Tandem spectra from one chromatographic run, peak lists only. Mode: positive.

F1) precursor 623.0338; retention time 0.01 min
mz 623.032 abund 999
mz 558.019 abund 259
mz 541.014 abund 154
mz 540.007 abund 978
mz 477.992 abund 381
mz 475.998 abund 305
mz 455.985 abund 182
mz 415.973 abund 184
mz 413.982 abund 223
mz 393.970 abund 172

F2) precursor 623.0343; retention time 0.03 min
mz 623.031 abund 999
mz 558.016 abund 350
mz 540.009 abund 899
mz 477.991 abund 414
mz 475.996 abund 334
mz 455.988 abund 398
mz 415.977 abund 249
mz 413.977 abund 295
mz 393.973 abund 344
mz 331.959 abund 230

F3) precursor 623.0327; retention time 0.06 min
mz 623.035 abund 731
mz 558.016 abund 303
mz 541.017 abund 170
mz 540.007 abund 999
mz 477.991 abund 529
mz 475.995 abund 283
mz 415.979 abund 212
mz 413.976 abund 269
mz 393.973 abund 162
mz 331.954 abund 202

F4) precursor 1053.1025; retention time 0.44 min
mz 925.020 abund 39
mz 924.009 abund 57
mz 923.012 abund 387
mz 922.107 abund 117
mz 922.009 abund 999
mz 900.320 abund 53
mz 715.262 abund 37
mz 601.939 abund 56
mz 220.032 abund 78
mz 132.100 abund 41

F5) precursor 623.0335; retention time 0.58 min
mz 623.036 abund 999
mz 558.014 abund 477
mz 541.009 abund 217
mz 540.011 abund 774
mz 477.992 abund 380
mz 475.996 abund 377
mz 413.983 abund 247
mz 394.975 abund 183
mz 393.970 abund 292
mz 287.948 abund 192

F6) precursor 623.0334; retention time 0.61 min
mz 623.038 abund 999
mz 558.023 abund 152
mz 541.016 abund 117
mz 540.009 abund 843
mz 477.992 abund 267
mz 475.999 abund 107
mz 455.986 abund 127
mz 415.971 abund 136
mz 413.979 abund 137
mz 393.974 abund 240

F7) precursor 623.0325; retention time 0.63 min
mz 623.034 abund 689
mz 558.022 abund 198
mz 541.009 abund 122
mz 540.006 abund 999
mz 479.035 abund 123
mz 477.991 abund 375
mz 475.998 abund 203
mz 415.979 abund 138
mz 413.975 abund 153
mz 353.953 abund 129

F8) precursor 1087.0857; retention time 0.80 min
mz 923.005 abund 401
mz 922.011 abund 999
mz 204.046 abund 55
mz 166.084 abund 122

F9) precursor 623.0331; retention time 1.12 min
mz 623.035 abund 999
mz 558.017 abund 230
mz 541.012 abund 125
mz 540.002 abund 702
mz 477.997 abund 264
mz 475.993 abund 145
mz 413.980 abund 108
mz 393.969 abund 141
mz 331.954 abund 157
mz 308.936 abund 128

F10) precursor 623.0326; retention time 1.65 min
mz 623.034 abund 999
mz 558.017 abund 484
mz 540.009 abund 903
mz 477.990 abund 374
mz 475.994 abund 267
mz 455.992 abund 179
mz 415.974 abund 214
mz 395.973 abund 169
mz 393.969 abund 289
mz 290.930 abund 154

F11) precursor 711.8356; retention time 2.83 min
mz 709.290 abund 209
mz 676.211 abund 191
mz 627.288 abund 194
mz 490.224 abund 197
mz 457.200 abund 266
mz 456.208 abund 999
mz 400.713 abund 242
mz 197.130 abund 197
mz 143.085 abund 206
mz 130.111 abund 197

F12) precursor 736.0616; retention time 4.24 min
mz 673.009 abund 125
mz 645.027 abund 185
mz 644.014 abund 999
mz 643.926 abund 121
mz 408.164 abund 123
mz 397.381 abund 134
mz 239.123 abund 138
mz 229.117 abund 136
mz 120.090 abund 136
mz 115.034 abund 123

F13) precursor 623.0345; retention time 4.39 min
mz 623.031 abund 999
mz 558.015 abund 240
mz 541.007 abund 189
mz 540.011 abund 655
mz 477.992 abund 418
mz 475.996 abund 244
mz 455.987 abund 166
mz 413.978 abund 167
mz 393.971 abund 155
mz 351.965 abund 159

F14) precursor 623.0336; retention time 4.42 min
mz 623.034 abund 999
mz 558.021 abund 366
mz 540.008 abund 763
mz 477.995 abund 356
mz 476.000 abund 229
mz 455.986 abund 212
mz 415.977 abund 191
mz 393.973 abund 250
mz 351.962 abund 172
mz 331.953 abund 270

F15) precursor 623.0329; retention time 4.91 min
mz 623.033 abund 699
mz 558.022 abund 241
mz 541.001 abund 141
mz 540.005 abund 999
mz 477.989 abund 431
mz 475.993 abund 275
mz 455.988 abund 136
mz 393.970 abund 130
mz 373.964 abund 178
mz 351.962 abund 172

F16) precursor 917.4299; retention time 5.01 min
mz 791.757 abund 999
mz 744.488 abund 967
mz 665.322 abund 761
mz 609.179 abund 919
mz 542.307 abund 967
mz 502.269 abund 729
mz 495.910 abund 745
mz 429.212 abund 856
mz 325.170 abund 729
mz 157.047 abund 856

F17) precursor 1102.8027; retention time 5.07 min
mz 565.897 abund 93
mz 564.897 abund 795
mz 563.895 abund 384
mz 562.897 abund 999
mz 561.895 abund 223
mz 560.902 abund 521
mz 543.909 abund 207
mz 542.913 abund 245
mz 541.921 abund 114
mz 540.914 abund 394

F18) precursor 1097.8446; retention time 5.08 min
mz 562.898 abund 503
mz 561.911 abund 261
mz 560.898 abund 899
mz 543.926 abund 184
mz 542.911 abund 627
mz 541.918 abund 334
mz 540.916 abund 999
mz 539.919 abund 193
mz 538.914 abund 575
mz 352.945 abund 169

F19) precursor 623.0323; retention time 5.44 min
mz 623.035 abund 999
mz 558.020 abund 236
mz 541.008 abund 206
mz 540.006 abund 489
mz 477.992 abund 202
mz 475.993 abund 118
mz 455.993 abund 117
mz 413.979 abund 140
mz 393.966 abund 121
mz 247.930 abund 106

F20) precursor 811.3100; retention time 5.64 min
mz 674.516 abund 42
mz 428.142 abund 106
mz 427.136 abund 85
mz 426.136 abund 182
mz 425.136 abund 999
mz 409.160 abund 72
mz 331.893 abund 40
mz 203.134 abund 42
mz 184.078 abund 42
mz 137.070 abund 40

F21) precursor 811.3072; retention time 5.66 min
mz 735.414 abund 116
mz 600.881 abund 122
mz 498.009 abund 105
mz 428.130 abund 107
mz 426.146 abund 409
mz 425.135 abund 999
mz 396.296 abund 126
mz 390.115 abund 100
mz 157.069 abund 122
mz 91.052 abund 100

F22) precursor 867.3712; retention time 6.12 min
mz 605.564 abund 30
mz 456.166 abund 42
mz 455.163 abund 58
mz 454.171 abund 258
mz 453.168 abund 999
mz 437.303 abund 29
mz 437.197 abund 179
mz 348.972 abund 26
mz 315.143 abund 25
mz 284.298 abund 30

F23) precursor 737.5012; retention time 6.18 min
mz 737.500 abund 353
mz 438.197 abund 196
mz 437.194 abund 999
mz 436.967 abund 50
mz 324.144 abund 61
mz 230.267 abund 51
mz 184.077 abund 72
mz 176.133 abund 56
mz 138.051 abund 53
mz 119.084 abund 53

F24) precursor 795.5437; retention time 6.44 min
mz 795.542 abund 999
mz 775.242 abund 136
mz 623.182 abund 141
mz 611.245 abund 134
mz 534.282 abund 131
mz 518.027 abund 134
mz 472.263 abund 148
mz 378.952 abund 157
mz 184.107 abund 141
mz 117.094 abund 155

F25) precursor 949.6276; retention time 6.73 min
mz 839.496 abund 78
mz 528.294 abund 76
mz 519.326 abund 69
mz 518.321 abund 264
mz 498.352 abund 78
mz 497.397 abund 68
mz 497.347 abund 197
mz 496.343 abund 999
mz 430.143 abund 73
mz 104.110 abund 80

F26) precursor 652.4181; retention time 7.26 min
mz 477.365 abund 131
mz 355.759 abund 125
mz 355.177 abund 125
mz 349.249 abund 138
mz 319.222 abund 142
mz 230.141 abund 123
mz 187.077 abund 138
mz 185.076 abund 142
mz 184.075 abund 999
mz 80.947 abund 136

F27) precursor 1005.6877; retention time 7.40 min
mz 942.783 abund 124
mz 776.755 abund 124
mz 622.324 abund 118
mz 546.356 abund 261
mz 526.039 abund 141
mz 525.375 abund 226
mz 524.375 abund 999
mz 487.280 abund 110
mz 184.076 abund 189
mz 104.108 abund 168

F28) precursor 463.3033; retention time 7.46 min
mz 463.306 abund 999
mz 460.343 abund 131
mz 405.226 abund 135
mz 337.172 abund 156
mz 273.250 abund 131
mz 244.965 abund 117
mz 242.296 abund 123
mz 242.235 abund 127
mz 179.127 abund 123
mz 120.974 abund 180

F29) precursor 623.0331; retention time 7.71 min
mz 623.032 abund 999
mz 558.017 abund 271
mz 540.002 abund 524
mz 477.991 abund 163
mz 475.997 abund 194
mz 395.965 abund 202
mz 393.971 abund 211
mz 311.979 abund 140
mz 289.941 abund 156
mz 248.982 abund 173

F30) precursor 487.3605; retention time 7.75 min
mz 487.361 abund 999
mz 459.473 abund 127
mz 330.142 abund 136
mz 291.132 abund 132
mz 252.062 abund 113
mz 222.883 abund 113
mz 210.109 abund 160
mz 179.068 abund 111
mz 144.951 abund 118
mz 142.095 abund 148

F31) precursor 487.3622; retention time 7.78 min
mz 487.361 abund 999
mz 485.364 abund 95
mz 439.236 abund 88
mz 259.168 abund 88
mz 243.126 abund 109
mz 231.034 abund 93
mz 197.080 abund 90
mz 196.096 abund 114
mz 157.077 abund 98
mz 98.989 abund 98

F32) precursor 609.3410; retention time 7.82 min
mz 609.343 abund 999
mz 469.385 abund 143
mz 467.374 abund 122
mz 295.210 abund 124
mz 246.164 abund 126
mz 242.281 abund 102
mz 176.881 abund 133
mz 165.163 abund 109
mz 113.136 abund 112
mz 109.108 abund 155

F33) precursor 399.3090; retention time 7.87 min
mz 399.309 abund 999
mz 397.068 abund 120
mz 380.238 abund 101
mz 343.223 abund 117
mz 264.269 abund 106
mz 185.083 abund 95
mz 184.083 abund 137
mz 121.105 abund 99
mz 111.082 abund 95
mz 85.067 abund 101

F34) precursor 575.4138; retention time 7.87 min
mz 575.415 abund 999
mz 561.274 abund 91
mz 522.253 abund 97
mz 439.157 abund 94
mz 243.043 abund 97
mz 215.126 abund 145
mz 190.001 abund 96
mz 163.108 abund 100
mz 153.094 abund 91
mz 129.106 abund 88

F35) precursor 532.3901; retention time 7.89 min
mz 532.389 abund 999
mz 321.239 abund 374
mz 195.140 abund 227
mz 184.073 abund 285
mz 166.130 abund 309
mz 145.109 abund 220
mz 108.085 abund 233
mz 101.075 abund 305
mz 99.081 abund 254
mz 79.069 abund 244

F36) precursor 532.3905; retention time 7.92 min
mz 532.393 abund 999
mz 529.231 abund 172
mz 432.980 abund 175
mz 368.274 abund 189
mz 302.167 abund 183
mz 253.193 abund 198
mz 164.013 abund 172
mz 124.107 abund 163
mz 116.036 abund 198
mz 108.086 abund 372

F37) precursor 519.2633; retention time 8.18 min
mz 519.265 abund 999
mz 419.238 abund 116
mz 378.468 abund 98
mz 364.177 abund 134
mz 363.174 abund 253
mz 333.322 abund 106
mz 307.107 abund 280
mz 251.048 abund 100
mz 138.126 abund 106
mz 136.052 abund 100

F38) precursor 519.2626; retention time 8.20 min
mz 519.261 abund 999
mz 368.344 abund 84
mz 307.116 abund 151
mz 252.052 abund 74
mz 212.027 abund 73
mz 196.208 abund 108
mz 194.081 abund 75
mz 136.055 abund 74
mz 129.106 abund 103
mz 123.115 abund 84

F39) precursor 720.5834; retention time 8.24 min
mz 692.874 abund 109
mz 578.529 abund 154
mz 577.523 abund 170
mz 519.259 abund 113
mz 510.374 abund 129
mz 186.087 abund 132
mz 185.075 abund 116
mz 184.076 abund 999
mz 173.136 abund 113
mz 110.112 abund 124

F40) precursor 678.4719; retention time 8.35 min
mz 675.435 abund 117
mz 444.266 abund 95
mz 442.303 abund 98
mz 417.258 abund 96
mz 365.138 abund 101
mz 351.231 abund 96
mz 349.277 abund 123
mz 184.072 abund 999
mz 169.030 abund 96
mz 111.982 abund 93

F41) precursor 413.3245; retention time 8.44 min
mz 413.324 abund 999
mz 327.089 abund 147
mz 326.078 abund 147
mz 303.256 abund 138
mz 264.261 abund 134
mz 186.081 abund 152
mz 184.077 abund 217
mz 125.073 abund 152
mz 119.090 abund 150
mz 102.099 abund 150

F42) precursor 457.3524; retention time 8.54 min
mz 457.349 abund 999
mz 438.345 abund 161
mz 415.231 abund 100
mz 399.338 abund 111
mz 339.073 abund 106
mz 277.211 abund 95
mz 163.057 abund 94
mz 150.086 abund 85
mz 144.081 abund 85
mz 102.056 abund 97

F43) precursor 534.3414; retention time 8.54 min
mz 534.340 abund 999
mz 472.156 abund 120
mz 423.231 abund 158
mz 422.346 abund 115
mz 422.214 abund 442
mz 410.022 abund 115
mz 367.333 abund 130
mz 281.061 abund 124
mz 177.113 abund 136
mz 161.086 abund 132

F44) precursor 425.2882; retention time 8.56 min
mz 425.288 abund 999
mz 382.307 abund 58
mz 327.322 abund 64
mz 326.306 abund 206
mz 199.153 abund 53
mz 191.181 abund 59
mz 184.072 abund 63
mz 159.023 abund 102
mz 114.094 abund 64
mz 114.047 abund 69

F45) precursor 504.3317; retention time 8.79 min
mz 504.332 abund 999
mz 445.311 abund 243
mz 444.307 abund 338
mz 392.201 abund 329
mz 333.185 abund 190
mz 332.185 abund 167
mz 236.131 abund 204
mz 216.097 abund 208
mz 190.124 abund 346
mz 163.113 abund 299

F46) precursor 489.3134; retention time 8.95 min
mz 489.313 abund 999
mz 360.164 abund 70
mz 323.095 abund 57
mz 296.188 abund 57
mz 236.848 abund 62
mz 229.198 abund 56
mz 172.092 abund 59
mz 111.080 abund 53
mz 99.116 abund 53
mz 95.091 abund 59

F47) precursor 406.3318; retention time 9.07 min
mz 360.320 abund 959
mz 264.274 abund 902
mz 226.184 abund 483
mz 195.087 abund 475
mz 190.075 abund 516
mz 184.075 abund 999
mz 182.089 abund 999
mz 150.038 abund 612
mz 131.088 abund 483
mz 124.998 abund 524

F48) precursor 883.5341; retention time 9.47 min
mz 883.531 abund 999
mz 762.498 abund 125
mz 584.354 abund 197
mz 581.240 abund 127
mz 540.332 abund 130
mz 386.200 abund 140
mz 306.990 abund 123
mz 306.036 abund 138
mz 305.984 abund 226
mz 184.072 abund 132

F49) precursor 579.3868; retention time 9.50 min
mz 579.388 abund 999
mz 577.365 abund 736
mz 576.391 abund 197
mz 542.252 abund 145
mz 540.325 abund 190
mz 467.258 abund 156
mz 465.250 abund 173
mz 294.132 abund 150
mz 293.137 abund 135
mz 121.890 abund 139

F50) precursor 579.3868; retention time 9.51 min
mz 579.385 abund 999
mz 577.373 abund 409
mz 542.187 abund 80
mz 540.337 abund 87
mz 537.314 abund 82
mz 439.340 abund 89
mz 365.229 abund 87
mz 336.304 abund 86
mz 204.138 abund 83
mz 175.132 abund 83

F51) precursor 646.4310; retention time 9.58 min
mz 646.431 abund 999
mz 587.410 abund 129
mz 586.414 abund 202
mz 534.302 abund 113
mz 474.279 abund 151
mz 391.208 abund 59
mz 283.118 abund 117
mz 280.153 abund 168
mz 262.145 abund 89
mz 234.149 abund 294

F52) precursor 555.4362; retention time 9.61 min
mz 411.389 abund 179
mz 254.144 abund 137
mz 237.135 abund 140
mz 236.128 abund 999
mz 208.136 abund 141
mz 197.083 abund 109
mz 193.126 abund 116
mz 181.122 abund 195
mz 179.074 abund 134
mz 163.112 abund 125

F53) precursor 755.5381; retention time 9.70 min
mz 737.510 abund 200
mz 292.222 abund 236
mz 273.183 abund 226
mz 253.181 abund 224
mz 244.172 abund 393
mz 233.178 abund 210
mz 215.150 abund 309
mz 186.126 abund 335
mz 184.074 abund 999
mz 117.099 abund 320

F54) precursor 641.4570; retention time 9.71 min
mz 478.323 abund 264
mz 477.319 abund 999
mz 335.199 abund 336
mz 317.186 abund 263
mz 298.165 abund 718
mz 280.155 abund 490
mz 278.136 abund 195
mz 262.141 abund 351
mz 235.129 abund 252
mz 234.150 abund 436

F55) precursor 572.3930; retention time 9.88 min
mz 572.390 abund 999
mz 461.280 abund 160
mz 460.262 abund 369
mz 400.243 abund 174
mz 331.233 abund 143
mz 266.143 abund 223
mz 248.132 abund 291
mz 247.102 abund 206
mz 220.138 abund 167
mz 202.126 abund 287

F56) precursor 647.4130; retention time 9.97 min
mz 647.412 abund 999
mz 645.501 abund 237
mz 589.405 abund 168
mz 587.395 abund 222
mz 538.340 abund 174
mz 281.141 abund 154
mz 264.266 abund 299
mz 263.130 abund 287
mz 235.134 abund 310
mz 115.077 abund 222

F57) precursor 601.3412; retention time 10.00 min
mz 601.342 abund 999
mz 599.410 abund 87
mz 582.335 abund 83
mz 476.302 abund 83
mz 473.308 abund 82
mz 428.393 abund 109
mz 339.692 abund 102
mz 308.296 abund 84
mz 108.081 abund 90
mz 106.065 abund 99

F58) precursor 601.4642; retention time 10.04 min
mz 601.468 abund 999
mz 599.538 abund 211
mz 543.451 abund 138
mz 487.390 abund 167
mz 447.252 abund 150
mz 422.297 abund 142
mz 392.341 abund 142
mz 367.295 abund 136
mz 162.913 abund 138
mz 153.062 abund 152

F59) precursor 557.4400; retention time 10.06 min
mz 557.441 abund 999
mz 458.278 abund 44
mz 366.708 abund 49
mz 304.303 abund 49
mz 282.077 abund 45
mz 223.088 abund 53
mz 147.115 abund 46
mz 139.079 abund 46
mz 132.107 abund 44
mz 132.043 abund 41

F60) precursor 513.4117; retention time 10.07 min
mz 513.415 abund 999
mz 469.315 abund 79
mz 457.288 abund 199
mz 402.224 abund 58
mz 401.234 abund 85
mz 304.212 abund 71
mz 284.181 abund 69
mz 196.102 abund 56
mz 142.069 abund 57
mz 91.056 abund 67

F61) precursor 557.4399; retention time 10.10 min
mz 557.439 abund 999
mz 555.361 abund 57
mz 495.330 abund 62
mz 389.198 abund 75
mz 327.206 abund 89
mz 280.257 abund 60
mz 264.273 abund 57
mz 175.108 abund 57
mz 149.063 abund 58
mz 114.062 abund 71

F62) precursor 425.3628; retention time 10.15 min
mz 425.363 abund 999
mz 407.454 abund 36
mz 339.242 abund 31
mz 326.308 abund 29
mz 192.109 abund 29
mz 176.147 abund 34
mz 156.142 abund 30
mz 132.101 abund 36
mz 132.055 abund 30
mz 116.107 abund 33

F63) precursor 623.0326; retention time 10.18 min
mz 623.037 abund 801
mz 620.368 abund 231
mz 558.016 abund 411
mz 540.012 abund 999
mz 477.989 abund 315
mz 475.995 abund 209
mz 457.985 abund 233
mz 455.990 abund 218
mz 415.967 abund 249
mz 413.977 abund 207

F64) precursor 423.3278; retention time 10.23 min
mz 423.327 abund 999
mz 421.237 abund 59
mz 408.302 abund 98
mz 407.295 abund 154
mz 306.314 abund 98
mz 158.868 abund 58
mz 156.104 abund 60
mz 138.090 abund 194
mz 110.101 abund 75
mz 81.070 abund 57

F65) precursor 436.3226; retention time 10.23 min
mz 436.323 abund 999
mz 418.319 abund 96
mz 278.247 abund 95
mz 248.017 abund 100
mz 187.143 abund 106
mz 135.122 abund 109
mz 121.097 abund 90
mz 121.064 abund 86
mz 119.090 abund 83
mz 101.077 abund 103

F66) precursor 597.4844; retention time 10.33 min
mz 488.301 abund 525
mz 376.174 abund 219
mz 310.315 abund 153
mz 265.129 abund 183
mz 264.123 abund 999
mz 262.112 abund 346
mz 220.096 abund 175
mz 202.071 abund 178
mz 192.142 abund 166
mz 190.128 abund 197

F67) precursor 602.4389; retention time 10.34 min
mz 602.438 abund 999
mz 600.425 abund 316
mz 545.374 abund 43
mz 493.274 abund 42
mz 492.324 abund 68
mz 491.316 abund 55
mz 490.314 abund 247
mz 488.298 abund 219
mz 416.229 abund 45
mz 225.082 abund 61

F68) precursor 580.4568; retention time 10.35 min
mz 540.330 abund 144
mz 539.325 abund 318
mz 498.283 abund 430
mz 497.282 abund 999
mz 441.220 abund 156
mz 363.174 abund 122
mz 264.127 abund 259
mz 218.119 abund 160
mz 192.140 abund 155
mz 190.124 abund 142

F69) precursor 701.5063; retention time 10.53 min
mz 701.506 abund 999
mz 661.437 abund 165
mz 605.557 abund 565
mz 589.391 abund 209
mz 488.302 abund 171
mz 459.318 abund 214
mz 135.120 abund 167
mz 123.120 abund 180
mz 117.092 abund 185
mz 82.955 abund 167

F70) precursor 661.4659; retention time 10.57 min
mz 661.466 abund 999
mz 552.348 abund 240
mz 508.371 abund 161
mz 489.357 abund 754
mz 479.375 abund 146
mz 467.374 abund 137
mz 406.227 abund 146
mz 296.188 abund 146
mz 200.125 abund 161
mz 163.146 abund 142

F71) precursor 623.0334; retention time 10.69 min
mz 623.036 abund 731
mz 620.375 abund 823
mz 558.023 abund 520
mz 541.013 abund 389
mz 540.008 abund 999
mz 477.990 abund 620
mz 477.003 abund 283
mz 455.990 abund 472
mz 415.976 abund 279
mz 393.974 abund 286

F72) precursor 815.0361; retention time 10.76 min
mz 815.033 abund 609
mz 812.592 abund 431
mz 622.464 abund 335
mz 384.230 abund 350
mz 291.226 abund 345
mz 258.162 abund 619
mz 229.147 abund 999
mz 203.132 abund 492
mz 184.076 abund 872
mz 87.045 abund 542

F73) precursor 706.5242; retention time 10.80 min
mz 706.527 abund 999
mz 702.510 abund 258
mz 606.556 abund 394
mz 605.554 abund 185
mz 594.408 abund 268
mz 550.402 abund 280
mz 482.268 abund 175
mz 157.100 abund 167
mz 123.120 abund 167
mz 117.092 abund 160

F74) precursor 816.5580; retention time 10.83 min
mz 816.555 abund 999
mz 814.703 abund 151
mz 814.542 abund 473
mz 731.995 abund 177
mz 331.227 abund 151
mz 221.899 abund 147
mz 217.087 abund 147
mz 185.080 abund 198
mz 184.077 abund 462
mz 170.995 abund 155

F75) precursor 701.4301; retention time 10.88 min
mz 701.430 abund 999
mz 605.547 abund 47
mz 521.514 abund 40
mz 520.507 abund 89
mz 502.494 abund 57
mz 490.497 abund 39
mz 282.283 abund 39
mz 265.274 abund 52
mz 264.268 abund 431
mz 87.044 abund 47

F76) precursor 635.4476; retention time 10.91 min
mz 635.450 abund 999
mz 633.431 abund 404
mz 576.044 abund 88
mz 523.326 abund 169
mz 522.317 abund 181
mz 521.308 abund 254
mz 409.178 abund 104
mz 347.119 abund 91
mz 313.175 abund 114
mz 151.118 abund 87

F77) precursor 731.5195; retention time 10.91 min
mz 731.525 abund 999
mz 728.497 abund 427
mz 618.382 abund 289
mz 591.524 abund 234
mz 553.391 abund 263
mz 313.178 abund 295
mz 239.090 abund 347
mz 237.077 abund 366
mz 184.076 abund 421
mz 98.989 abund 234

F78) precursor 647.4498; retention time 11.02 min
mz 647.445 abund 999
mz 587.422 abund 132
mz 535.330 abund 221
mz 490.350 abund 216
mz 462.291 abund 131
mz 406.225 abund 128
mz 304.154 abund 166
mz 294.141 abund 127
mz 286.146 abund 135
mz 211.058 abund 193

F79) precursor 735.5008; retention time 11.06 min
mz 735.503 abund 999
mz 733.486 abund 208
mz 675.508 abund 145
mz 240.096 abund 412
mz 239.092 abund 923
mz 219.096 abund 160
mz 193.092 abund 271
mz 138.131 abund 178
mz 117.101 abund 150
mz 111.048 abund 154

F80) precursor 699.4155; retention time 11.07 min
mz 699.417 abund 999
mz 697.486 abund 118
mz 641.010 abund 105
mz 605.547 abund 158
mz 520.512 abund 184
mz 282.281 abund 137
mz 264.271 abund 233
mz 151.147 abund 109
mz 111.122 abund 110
mz 87.047 abund 113

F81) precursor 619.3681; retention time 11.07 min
mz 619.368 abund 999
mz 582.470 abund 301
mz 558.017 abund 629
mz 540.008 abund 650
mz 477.983 abund 452
mz 475.990 abund 293
mz 455.987 abund 633
mz 393.979 abund 306
mz 329.955 abund 349
mz 179.186 abund 310

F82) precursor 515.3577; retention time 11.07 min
mz 515.353 abund 999
mz 426.809 abund 132
mz 366.020 abund 149
mz 336.801 abund 173
mz 285.819 abund 139
mz 283.816 abund 132
mz 256.233 abund 128
mz 193.198 abund 147
mz 126.983 abund 164
mz 104.991 abund 128

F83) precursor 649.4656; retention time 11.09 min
mz 649.464 abund 999
mz 647.444 abund 324
mz 538.343 abund 129
mz 537.345 abund 204
mz 535.324 abund 103
mz 304.154 abund 101
mz 214.079 abund 84
mz 213.078 abund 88
mz 190.123 abund 158
mz 167.070 abund 128

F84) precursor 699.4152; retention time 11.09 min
mz 699.414 abund 999
mz 697.500 abund 92
mz 605.552 abund 103
mz 355.071 abund 92
mz 282.284 abund 99
mz 264.273 abund 184
mz 169.093 abund 95
mz 157.102 abund 105
mz 99.078 abund 103
mz 87.046 abund 144

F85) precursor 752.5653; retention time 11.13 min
mz 752.561 abund 999
mz 750.556 abund 160
mz 749.523 abund 264
mz 721.503 abund 120
mz 311.130 abund 115
mz 246.149 abund 113
mz 229.144 abund 125
mz 200.122 abund 112
mz 184.077 abund 112
mz 125.130 abund 115

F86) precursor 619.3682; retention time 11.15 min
mz 619.368 abund 999
mz 617.474 abund 319
mz 573.363 abund 361
mz 540.006 abund 738
mz 497.178 abund 328
mz 477.991 abund 303
mz 303.800 abund 274
mz 233.018 abund 270
mz 188.017 abund 303
mz 125.133 abund 348

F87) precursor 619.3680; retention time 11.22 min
mz 619.371 abund 999
mz 573.399 abund 186
mz 559.509 abund 261
mz 558.489 abund 142
mz 558.014 abund 319
mz 540.001 abund 265
mz 491.343 abund 166
mz 354.003 abund 140
mz 352.028 abund 147
mz 286.885 abund 183

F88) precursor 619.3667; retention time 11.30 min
mz 619.371 abund 999
mz 616.591 abund 446
mz 556.217 abund 216
mz 540.009 abund 216
mz 478.961 abund 176
mz 412.275 abund 207
mz 349.979 abund 182
mz 275.277 abund 193
mz 237.123 abund 213
mz 80.952 abund 238

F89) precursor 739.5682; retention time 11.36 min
mz 736.452 abund 309
mz 575.424 abund 634
mz 483.374 abund 198
mz 439.278 abund 201
mz 391.285 abund 507
mz 309.157 abund 563
mz 308.150 abund 999
mz 262.142 abund 247
mz 185.177 abund 229
mz 155.177 abund 201

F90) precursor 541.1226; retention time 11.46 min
mz 541.121 abund 999
mz 463.299 abund 96
mz 361.031 abund 98
mz 283.286 abund 257
mz 282.283 abund 203
mz 250.044 abund 107
mz 242.108 abund 124
mz 222.080 abund 102
mz 177.005 abund 104
mz 109.103 abund 104

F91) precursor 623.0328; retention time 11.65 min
mz 623.031 abund 836
mz 620.371 abund 999
mz 619.366 abund 500
mz 551.325 abund 494
mz 541.016 abund 378
mz 475.994 abund 395
mz 313.069 abund 447
mz 186.122 abund 378
mz 185.117 abund 557
mz 174.100 abund 418

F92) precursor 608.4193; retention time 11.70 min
mz 608.419 abund 999
mz 606.470 abund 118
mz 605.480 abund 157
mz 564.826 abund 107
mz 563.589 abund 103
mz 433.030 abund 101
mz 279.233 abund 103
mz 207.137 abund 99
mz 193.091 abund 105
mz 87.044 abund 249

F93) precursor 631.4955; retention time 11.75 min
mz 631.495 abund 656
mz 587.443 abund 212
mz 586.439 abund 521
mz 531.377 abund 280
mz 530.379 abund 753
mz 475.318 abund 426
mz 474.314 abund 999
mz 418.251 abund 253
mz 319.225 abund 336
mz 313.272 abund 169

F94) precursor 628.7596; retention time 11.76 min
mz 626.512 abund 153
mz 587.435 abund 276
mz 586.438 abund 999
mz 530.374 abund 436
mz 409.266 abund 203
mz 319.220 abund 189
mz 236.126 abund 173
mz 233.179 abund 118
mz 175.131 abund 154
mz 133.108 abund 122

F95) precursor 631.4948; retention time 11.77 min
mz 631.493 abund 891
mz 587.442 abund 220
mz 586.441 abund 695
mz 531.380 abund 467
mz 530.375 abund 999
mz 475.316 abund 316
mz 474.314 abund 764
mz 418.252 abund 447
mz 319.230 abund 263
mz 282.211 abund 208

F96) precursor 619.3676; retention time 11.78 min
mz 619.370 abund 999
mz 573.405 abund 210
mz 573.348 abund 257
mz 558.011 abund 177
mz 479.001 abund 189
mz 387.236 abund 189
mz 244.990 abund 177
mz 221.151 abund 180
mz 123.120 abund 192
mz 117.096 abund 372

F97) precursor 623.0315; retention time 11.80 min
mz 623.036 abund 999
mz 620.371 abund 466
mz 619.367 abund 580
mz 558.015 abund 394
mz 540.018 abund 288
mz 477.987 abund 288
mz 394.269 abund 275
mz 287.195 abund 296
mz 175.135 abund 415
mz 157.124 abund 292

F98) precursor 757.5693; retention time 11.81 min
mz 757.574 abund 999
mz 755.547 abund 180
mz 431.254 abund 150
mz 355.070 abund 126
mz 299.062 abund 139
mz 283.143 abund 100
mz 203.138 abund 106
mz 184.077 abund 216
mz 173.083 abund 111
mz 146.980 abund 100

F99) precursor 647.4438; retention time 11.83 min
mz 645.503 abund 71
mz 644.395 abund 103
mz 610.427 abund 76
mz 609.423 abund 370
mz 608.422 abund 999
mz 592.408 abund 92
mz 577.507 abund 193
mz 576.496 abund 344
mz 500.853 abund 72
mz 353.297 abund 67

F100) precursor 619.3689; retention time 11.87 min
mz 619.370 abund 848
mz 617.583 abund 698
mz 573.422 abund 431
mz 540.010 abund 821
mz 477.984 abund 376
mz 475.995 abund 575
mz 449.237 abund 376
mz 297.250 abund 410
mz 155.160 abund 390
mz 125.993 abund 999

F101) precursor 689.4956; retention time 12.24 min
mz 689.495 abund 999
mz 578.367 abund 199
mz 562.561 abund 176
mz 373.243 abund 159
mz 301.960 abund 162
mz 291.191 abund 185
mz 248.139 abund 176
mz 145.099 abund 188
mz 127.120 abund 196
mz 107.972 abund 179

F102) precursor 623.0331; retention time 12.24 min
mz 620.374 abund 999
mz 619.375 abund 626
mz 540.007 abund 574
mz 477.990 abund 485
mz 401.239 abund 537
mz 216.922 abund 500
mz 203.132 abund 529
mz 115.081 abund 470
mz 87.044 abund 634
mz 80.949 abund 529

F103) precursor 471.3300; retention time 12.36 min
mz 471.333 abund 999
mz 469.386 abund 113
mz 399.373 abund 115
mz 387.278 abund 134
mz 341.203 abund 111
mz 242.857 abund 105
mz 229.204 abund 105
mz 205.213 abund 103
mz 182.122 abund 115
mz 138.070 abund 138

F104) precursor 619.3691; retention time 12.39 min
mz 619.362 abund 999
mz 616.231 abund 356
mz 546.380 abund 361
mz 540.084 abund 384
mz 540.008 abund 435
mz 455.204 abund 508
mz 288.974 abund 372
mz 209.105 abund 372
mz 156.139 abund 423
mz 90.980 abund 401

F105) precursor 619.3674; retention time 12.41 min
mz 619.367 abund 999
mz 540.018 abund 230
mz 515.312 abund 189
mz 433.982 abund 189
mz 335.175 abund 217
mz 331.950 abund 202
mz 295.200 abund 267
mz 269.249 abund 183
mz 158.965 abund 292
mz 124.088 abund 199

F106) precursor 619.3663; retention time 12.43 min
mz 619.366 abund 999
mz 617.467 abund 218
mz 583.160 abund 184
mz 573.364 abund 173
mz 558.027 abund 176
mz 533.529 abund 184
mz 413.196 abund 184
mz 340.084 abund 181
mz 190.923 abund 205
mz 133.087 abund 181

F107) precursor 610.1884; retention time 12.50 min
mz 400.990 abund 117
mz 357.066 abund 155
mz 356.075 abund 440
mz 355.071 abund 999
mz 299.064 abund 290
mz 285.013 abund 352
mz 281.053 abund 223
mz 239.098 abund 174
mz 221.086 abund 145
mz 149.046 abund 207

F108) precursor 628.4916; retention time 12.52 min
mz 562.514 abund 170
mz 561.505 abund 273
mz 560.505 abund 999
mz 542.522 abund 67
mz 472.395 abund 67
mz 341.190 abund 57
mz 340.929 abund 68
mz 146.993 abund 63
mz 123.116 abund 65
mz 121.068 abund 65

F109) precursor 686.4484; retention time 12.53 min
mz 686.443 abund 162
mz 683.452 abund 144
mz 603.069 abund 117
mz 562.521 abund 212
mz 561.511 abund 460
mz 560.502 abund 999
mz 446.185 abund 134
mz 419.448 abund 125
mz 241.073 abund 117
mz 146.088 abund 127

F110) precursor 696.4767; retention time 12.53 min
mz 694.629 abund 152
mz 561.514 abund 541
mz 560.504 abund 999
mz 550.734 abund 127
mz 512.367 abund 129
mz 423.340 abund 121
mz 358.744 abund 127
mz 264.267 abund 142
mz 261.177 abund 127
mz 226.962 abund 175

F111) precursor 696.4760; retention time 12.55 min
mz 694.624 abund 111
mz 693.872 abund 100
mz 692.507 abund 109
mz 561.508 abund 566
mz 560.596 abund 170
mz 560.501 abund 999
mz 535.583 abund 113
mz 341.706 abund 96
mz 335.266 abund 96
mz 309.278 abund 135

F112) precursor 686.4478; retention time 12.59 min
mz 684.598 abund 115
mz 683.534 abund 184
mz 561.504 abund 537
mz 560.499 abund 999
mz 336.990 abund 106
mz 336.375 abund 156
mz 241.110 abund 133
mz 239.098 abund 188
mz 133.087 abund 141
mz 127.149 abund 135

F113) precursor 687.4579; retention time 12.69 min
mz 685.442 abund 167
mz 685.427 abund 139
mz 667.658 abund 169
mz 561.506 abund 238
mz 560.505 abund 999
mz 547.487 abund 191
mz 303.108 abund 123
mz 216.925 abund 147
mz 195.071 abund 128
mz 165.158 abund 128

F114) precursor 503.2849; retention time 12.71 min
mz 503.283 abund 999
mz 501.375 abund 164
mz 500.338 abund 104
mz 457.273 abund 172
mz 443.354 abund 122
mz 324.905 abund 140
mz 264.265 abund 110
mz 249.061 abund 110
mz 217.204 abund 110
mz 103.025 abund 134

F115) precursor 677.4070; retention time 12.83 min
mz 677.407 abund 737
mz 663.451 abund 567
mz 607.386 abund 747
mz 552.332 abund 282
mz 551.329 abund 999
mz 538.396 abund 239
mz 537.392 abund 328
mz 496.264 abund 282
mz 495.263 abund 996
mz 439.206 abund 400

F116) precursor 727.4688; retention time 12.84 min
mz 688.437 abund 45
mz 687.440 abund 210
mz 686.528 abund 78
mz 686.439 abund 530
mz 685.436 abund 999
mz 376.121 abund 38
mz 208.128 abund 38
mz 119.090 abund 41
mz 87.046 abund 46
mz 87.023 abund 41

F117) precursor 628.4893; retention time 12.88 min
mz 562.516 abund 90
mz 561.501 abund 238
mz 560.503 abund 999
mz 333.293 abund 119
mz 287.091 abund 88
mz 256.271 abund 157
mz 251.262 abund 150
mz 221.112 abund 104
mz 215.129 abund 154
mz 157.132 abund 130

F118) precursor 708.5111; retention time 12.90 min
mz 665.457 abund 106
mz 664.457 abund 486
mz 663.453 abund 562
mz 609.394 abund 173
mz 608.396 abund 213
mz 607.392 abund 999
mz 552.335 abund 608
mz 551.330 abund 929
mz 495.268 abund 592
mz 304.152 abund 105

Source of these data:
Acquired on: maXis
Sample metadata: run type: blank
Project: CF Strains ASM Media
